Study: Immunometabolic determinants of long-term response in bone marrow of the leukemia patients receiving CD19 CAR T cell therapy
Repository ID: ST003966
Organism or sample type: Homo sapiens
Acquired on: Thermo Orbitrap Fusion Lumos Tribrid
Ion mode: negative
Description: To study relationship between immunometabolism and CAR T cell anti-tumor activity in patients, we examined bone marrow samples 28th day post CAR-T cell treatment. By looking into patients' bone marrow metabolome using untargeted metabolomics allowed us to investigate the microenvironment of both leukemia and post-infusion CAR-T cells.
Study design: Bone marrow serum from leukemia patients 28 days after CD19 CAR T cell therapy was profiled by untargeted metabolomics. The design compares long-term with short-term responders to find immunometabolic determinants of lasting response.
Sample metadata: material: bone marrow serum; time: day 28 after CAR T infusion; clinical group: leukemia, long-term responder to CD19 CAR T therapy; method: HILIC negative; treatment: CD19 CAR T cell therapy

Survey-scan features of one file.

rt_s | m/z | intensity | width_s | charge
142 | 246.9658 | 1.5e5 | 10 | -
142 | 603.3490 | 1.2e5 | 23 | -
142 | 244.1377 | 1.2e5 | 11 | -
142 | 452.2787 | 8.1e4 | 16 | -
142 | 167.0714 | 8.0e4 | 27 | -
143 | 78.9174 | 1.1e6 | 9 | -
143 | 115.0436 | 4.9e5 | 18 | -
143 | 224.0720 | 3.8e5 | 16 | -
143 | 215.0019 | 1.5e5 | 23 | -
143 | 97.0659 | 8.3e4 | 52 | -
143 | 163.0612 | 7.9e4 | 14 | -
143 | 158.9500 | 5.3e5 | 10 | -
143 | 256.9609 | 2.3e5 | 12 | -
143 | 243.9920 | 2.3e5 | 16 | -
143 | 79.9573 | 2.0e5 | 26 | -
143 | 300.1354 | 1.6e5 | 19 | -
143 | 140.9863 | 1.3e5 | 16 | -
143 | 178.8481 | 1.2e5 | 8 | -
143 | 165.0460 | 1.2e5 | 11 | -
143 | 115.0462 | 1.0e5 | 19 | -
143 | 294.6195 | 9.5e4 | 11 | -
143 | 173.9575 | 8.0e4 | 13 | -
143 | 211.1340 | 7.8e4 | 6 | -
143 | 230.1478 | 7.4e4 | 6 | -
144 | 225.5713 | 6.1e5 | 31 | -
144 | 471.7286 | 4.2e5 | 20 | -
144 | 80.9221 | 2.3e5 | 15 | -
144 | 265.5649 | 1.3e5 | 17 | -
144 | 251.0958 | 1.1e5 | 22 | -
144 | 260.0564 | 7.6e4 | 42 | -
144 | 233.0570 | 7.6e4 | 22 | -
144 | 190.9653 | 3.1e5 | 12 | -
144 | 191.0560 | 8.6e4 | 22 | -
145 | 76.9700 | 1.1e5 | 28 | -
145 | 239.0673 | 7.7e4 | 76 | -
146 | 244.9679 | 1.5e5 | 9 | -
146 | 226.0729 | 9.0e4 | 17 | -
146 | 93.0346 | 8.5e4 | 13 | -
146 | 483.7285 | 8.5e4 | 23 | -
146 | 349.2022 | 3.1e5 | 13 | 1
146 | 176.0717 | 1.2e5 | 11 | -
146 | 173.0453 | 1.2e5 | 18 | -
146 | 375.6050 | 1.1e5 | 16 | -
146 | 469.2269 | 1.1e5 | 10 | -
146 | 290.9972 | 8.1e4 | 5 | -
147 | 232.0593 | 5.3e5 | 28 | 2
147 | 205.0717 | 5.0e5 | 13 | -
147 | 165.0193 | 3.0e5 | 13 | -
147 | 265.0929 | 2.3e5 | 12 | -
147 | 252.9354 | 2.0e5 | 20 | -
147 | 133.9679 | 1.9e5 | 13 | -
147 | 284.2232 | 1.0e5 | 17 | -
147 | 509.3446 | 1.0e5 | 34 | -
147 | 164.0023 | 1.0e5 | 23 | -
147 | 115.9445 | 3.3e5 | 13 | -
147 | 180.8468 | 1.7e5 | 15 | -
147 | 71.0502 | 8.6e4 | 19 | -
147 | 220.9762 | 7.7e4 | 18 | -
148 | 225.1132 | 2.9e5 | 7 | -
148 | 220.7669 | 1.5e5 | 26 | -
148 | 180.8490 | 1.4e5 | 15 | -
148 | 377.6030 | 8.5e4 | 11 | -
148 | 180.8513 | 8.4e4 | 11 | -
148 | 293.0880 | 8.1e4 | 7 | -
148 | 158.9350 | 7.3e4 | 15 | -
148 | 227.0673 | 2.7e5 | 15 | -
148 | 78.9237 | 2.4e5 | 9 | -
148 | 254.9333 | 2.2e5 | 21 | -
148 | 182.8404 | 2.0e5 | 16 | -
148 | 261.0745 | 1.2e5 | 8 | -
148 | 373.6072 | 1.0e5 | 12 | -
149 | 238.8765 | 1.7e5 | 10 | -
149 | 171.8477 | 1.1e5 | 26 | -
149 | 159.9504 | 1.1e5 | 7 | -
150 | 158.9501 | 7.1e5 | 7 | -
150 | 240.8746 | 1.8e5 | 10 | -
150 | 181.8423 | 8.2e5 | 16 | 1
150 | 186.1136 | 1.4e5 | 68 | -
151 | 176.8497 | 4.1e5 | 16 | -
151 | 449.1314 | 3.7e5 | 10 | 1
151 | 307.8995 | 3.5e5 | 18 | 1
151 | 240.0959 | 3.5e5 | 12 | -
151 | 373.1021 | 3.4e5 | 19 | 1
151 | 195.1027 | 3.4e5 | 14 | -
151 | 216.9481 | 9.9e4 | 6 | -
151 | 274.0246 | 8.6e4 | 7 | -
151 | 218.9461 | 8.2e4 | 7 | -
151 | 240.9717 | 7.6e4 | 11 | -
151 | 372.1181 | 7.0e4 | 21 | -
151 | 179.8443 | 8.2e5 | 16 | -
151 | 209.0680 | 3.5e5 | 14 | -
151 | 188.9863 | 1.0e5 | 12 | -
151 | 216.8538 | 9.2e4 | 12 | -
152 | 306.9936 | 1.9e5 | 11 | -
152 | 276.9940 | 9.2e4 | 16 | -
152 | 182.8249 | 5.4e5 | 8 | -
152 | 309.8974 | 3.5e5 | 17 | 1
152 | 167.8515 | 2.8e5 | 27 | -
152 | 180.8271 | 2.7e5 | 9 | -
152 | 162.8410 | 2.0e5 | 8 | -
